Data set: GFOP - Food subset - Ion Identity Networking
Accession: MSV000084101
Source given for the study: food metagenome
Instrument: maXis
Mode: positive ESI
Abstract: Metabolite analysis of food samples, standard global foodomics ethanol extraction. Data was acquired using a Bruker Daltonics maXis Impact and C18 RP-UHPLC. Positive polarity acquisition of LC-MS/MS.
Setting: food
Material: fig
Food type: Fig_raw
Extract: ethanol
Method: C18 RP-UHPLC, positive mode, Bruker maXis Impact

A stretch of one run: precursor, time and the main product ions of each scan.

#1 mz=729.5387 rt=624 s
strong (>30%): 601.5182 602.5222 184.0735 603.5316
medium (5-30%): 604.5366 183.0432 337.2738 265.2534 263.2375
weak (<5%): 341.3076

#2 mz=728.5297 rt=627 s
strong (>30%): 601.5188 603.5330 602.5231
medium (5-30%): 184.0728 604.5356 599.5018 183.0419 148.9971 263.2369 725.5051

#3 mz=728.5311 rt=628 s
strong (>30%): 601.5181 603.5333 602.5215 184.0733
medium (5-30%): 599.5010 604.5352 183.0417 148.9966 95.0856 725.5057

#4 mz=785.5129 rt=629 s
strong (>30%): 184.0734 785.5118 601.5176
medium (5-30%): 662.6091 663.6172 602.5228 603.5326 185.0763 597.4910
weak (<5%): 575.5018

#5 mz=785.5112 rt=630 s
strong (>30%): 184.0733 785.5122 601.5201
medium (5-30%): 662.6064 602.5247 603.5314 663.6109 575.5006 183.0421 298.2730

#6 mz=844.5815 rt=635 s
strong (>30%): 844.5800
medium (5-30%): 617.5103 618.5161
weak (<5%): 601.5204 575.5060 579.2779 157.1067 605.3008 505.3326 157.1252

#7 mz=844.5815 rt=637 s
strong (>30%): 844.5797
medium (5-30%): 617.5115 601.5215
weak (<5%): 124.0902 505.3280 618.5222 679.4589 118.0861 157.1003 795.5432

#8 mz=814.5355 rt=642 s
strong (>30%): 814.5312
medium (5-30%): 184.0719 591.4973 811.6041 601.5212 602.5292 685.5942
weak (<5%): 576.5073 575.5009 592.5085

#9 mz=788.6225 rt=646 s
strong (>30%): 608.5618 601.5196 626.5726 184.0734 609.5649 602.5242
medium (5-30%): 280.2639 603.5303 590.5499 627.5762

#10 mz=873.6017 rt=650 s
strong (>30%): 873.6036
medium (5-30%): 157.1062
weak (<5%): 601.5095 115.0763 575.5266 805.6271 795.5429 622.4249 117.0948 206.1440

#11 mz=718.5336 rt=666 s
strong (>30%): 575.5038 148.9974 577.5177 597.4846 576.5042
medium (5-30%): 574.4892 578.5247 547.4739 598.4929 239.2371

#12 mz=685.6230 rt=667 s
strong (>30%): 386.3432 384.3242 387.3450 683.9832 683.4740
medium (5-30%): 667.6102 401.3498 683.1266 385.3299 668.6177

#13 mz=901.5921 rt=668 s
strong (>30%): 901.5969
medium (5-30%): 649.4132 707.4565
weak (<5%): 765.5041 475.2847 533.3217 823.5505 591.3690 899.6232 417.2453

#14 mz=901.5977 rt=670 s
strong (>30%): 901.5961
medium (5-30%): 591.3748 533.3283
weak (<5%): 649.4094 765.4911 475.2885 99.0807 899.1238 417.2525 707.4500

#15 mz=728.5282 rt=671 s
strong (>30%): 601.5176 602.5231 603.5316
medium (5-30%): 604.5391 183.0425 263.2361 339.2900 599.5030 148.9971 265.2533

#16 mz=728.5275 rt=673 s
strong (>30%): 601.5190 602.5214
medium (5-30%): 603.5327 148.9978 604.5362 183.0411 725.5063 337.2747 265.2527 339.2881

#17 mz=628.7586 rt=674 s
strong (>30%): 628.7591
medium (5-30%): 625.3849 625.3152 474.3185 467.3054

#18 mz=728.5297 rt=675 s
strong (>30%): 601.5174 602.5221
medium (5-30%): 603.5328 183.0419 148.9980 339.2889 604.5360 599.4991 725.5017 265.2524

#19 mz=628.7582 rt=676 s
strong (>30%): 628.7568
medium (5-30%): 626.3096 625.4039 409.7662

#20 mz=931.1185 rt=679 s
strong (>30%): 931.1181
weak (<5%): 591.3657 765.4960 929.1357 533.3311 649.4120 417.2444 157.1202 475.2891 87.0458

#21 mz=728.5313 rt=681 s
strong (>30%): 601.5187 602.5222
medium (5-30%): 603.5308 148.9978 725.5048 339.2910 599.4958 604.5331 183.0424 263.2381

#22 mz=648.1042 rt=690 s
strong (>30%): 648.1036
weak (<5%): 621.4136 337.1041 394.2458 417.2445 549.4814 409.2654

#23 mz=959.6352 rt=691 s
strong (>30%): 959.6357
medium (5-30%): 957.6687
weak (<5%): 533.3288 591.3637 475.2876 957.1501 87.0446 649.4052 707.4633 765.5073

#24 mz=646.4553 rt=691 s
strong (>30%): 643.4358 643.7694
medium (5-30%): 644.1059 549.4898 632.4231 505.3337 644.4303 550.4899 632.0952 621.4246

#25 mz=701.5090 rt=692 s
strong (>30%): 575.5027 576.5081
medium (5-30%): 573.4891 577.5180 313.2757 574.4896 183.0408 698.4531 95.0848 337.2718

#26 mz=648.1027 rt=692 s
strong (>30%): 648.1017
medium (5-30%): 337.1104
weak (<5%): 632.4291 632.7439 644.4381 447.2945 533.3222 645.1010 390.2559

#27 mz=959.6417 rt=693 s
strong (>30%): 959.6404
weak (<5%): 87.0462 957.6680 957.1646 99.0815 650.4152 475.2804 649.4099 707.4415 591.3771

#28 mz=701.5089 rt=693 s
strong (>30%): 575.5029 576.5070 573.4877
medium (5-30%): 577.5167 698.4523 183.0412 313.2758 574.4913 698.9478 109.1011

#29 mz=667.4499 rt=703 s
strong (>30%): 667.4470
medium (5-30%): 665.5359
weak (<5%): 651.7619 452.2722 549.4811 262.2519 148.9988 664.4614 467.3071

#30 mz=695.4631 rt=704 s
strong (>30%): 573.4872 148.9972 695.4659 569.4594 692.4654
medium (5-30%): 547.4739 574.4903 692.1230 692.8057 570.4556

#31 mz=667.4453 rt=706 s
strong (>30%): 667.4496
weak (<5%): 549.4854 571.4731 652.1047

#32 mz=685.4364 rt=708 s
strong (>30%): 685.4364
weak (<5%): 683.4368

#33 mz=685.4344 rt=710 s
strong (>30%): 685.4352

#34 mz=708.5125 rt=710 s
strong (>30%): 607.3917 663.4557 551.3289 495.2659 608.3934 664.4587 552.3318
medium (5-30%): 496.2697 609.3989 439.2014

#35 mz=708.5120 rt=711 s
strong (>30%): 607.3903 551.3283 663.4533 495.2661 664.4564 608.3948 552.3298
medium (5-30%): 496.2679 439.2030 665.4626

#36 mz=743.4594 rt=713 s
strong (>30%): 743.4579
medium (5-30%): 148.9977 621.4857 465.2353 599.5053 740.8271 741.4993 573.4857 601.5156 741.1616

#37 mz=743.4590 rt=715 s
strong (>30%): 743.4606
medium (5-30%): 148.9970 621.4837 601.5159 465.2328 573.4901 301.2115 741.1633 599.5032 741.5112

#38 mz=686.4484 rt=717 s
strong (>30%): 686.4516
weak (<5%): 671.1125 670.7838

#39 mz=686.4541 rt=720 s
strong (>30%): 686.4500
medium (5-30%): 671.1099 670.7755 683.1450 683.4738 615.4948
weak (<5%): 682.8069 649.4150

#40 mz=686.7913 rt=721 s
strong (>30%): 686.7943
medium (5-30%): 616.5038 615.5009 671.1126 670.7727
weak (<5%): 539.3487 481.2971 417.2405 389.2552

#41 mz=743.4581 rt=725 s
strong (>30%): 743.4586 148.9981
medium (5-30%): 621.4830 465.2411 599.5022 301.2139 573.4889 601.5158 487.2238 170.9818

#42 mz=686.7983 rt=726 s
strong (>30%): 686.8005
medium (5-30%): 438.2830
weak (<5%): 409.2690 563.3699 616.5032

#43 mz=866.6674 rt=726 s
strong (>30%): 866.6680

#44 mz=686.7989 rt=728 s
strong (>30%): 686.8001
medium (5-30%): 615.4945 616.5051 617.5015 683.4452 621.4164 447.2896
weak (<5%): 684.4304 186.1272 157.1066

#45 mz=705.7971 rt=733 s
strong (>30%): 705.7974
medium (5-30%): 577.5133 641.5109 578.5135 452.2840 576.5099

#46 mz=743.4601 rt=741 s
strong (>30%): 743.4594 148.9983
medium (5-30%): 621.4856 599.5057 676.5829 465.2396 301.2111 573.4849 487.2179 601.5155

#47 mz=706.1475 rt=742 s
strong (>30%): 706.1474
medium (5-30%): 704.5012 577.5205 576.5102 438.2932
weak (<5%): 702.4792

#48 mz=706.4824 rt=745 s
strong (>30%): 706.4822
medium (5-30%): 704.5033
weak (<5%): 679.4699

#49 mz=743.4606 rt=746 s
strong (>30%): 743.4589 148.9973 621.4834
medium (5-30%): 599.5027 465.2329 487.2186 301.2114 601.5143 170.9805 622.4937

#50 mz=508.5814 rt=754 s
strong (>30%): 508.5829
medium (5-30%): 282.3176

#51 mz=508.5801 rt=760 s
strong (>30%): 508.5808
medium (5-30%): 256.2625 257.2662 492.5553

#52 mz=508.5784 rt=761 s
strong (>30%): 508.5817
medium (5-30%): 256.2610 284.2878
weak (<5%): 282.3155

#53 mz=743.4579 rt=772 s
strong (>30%): 743.4622 148.9973 621.4847
medium (5-30%): 599.5035 465.2351 601.5223 622.4828 301.2196 573.4910 443.2547

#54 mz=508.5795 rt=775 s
strong (>30%): 508.5828
medium (5-30%): 286.3067

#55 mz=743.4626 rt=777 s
strong (>30%): 743.4595 148.9982
medium (5-30%): 621.4868 599.5023 465.2386 617.4598 741.5880 301.2129 622.4883 595.4658

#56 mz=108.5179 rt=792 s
strong (>30%): 97.0097 106.0134 57.9365 90.9476 101.9485 102.9564
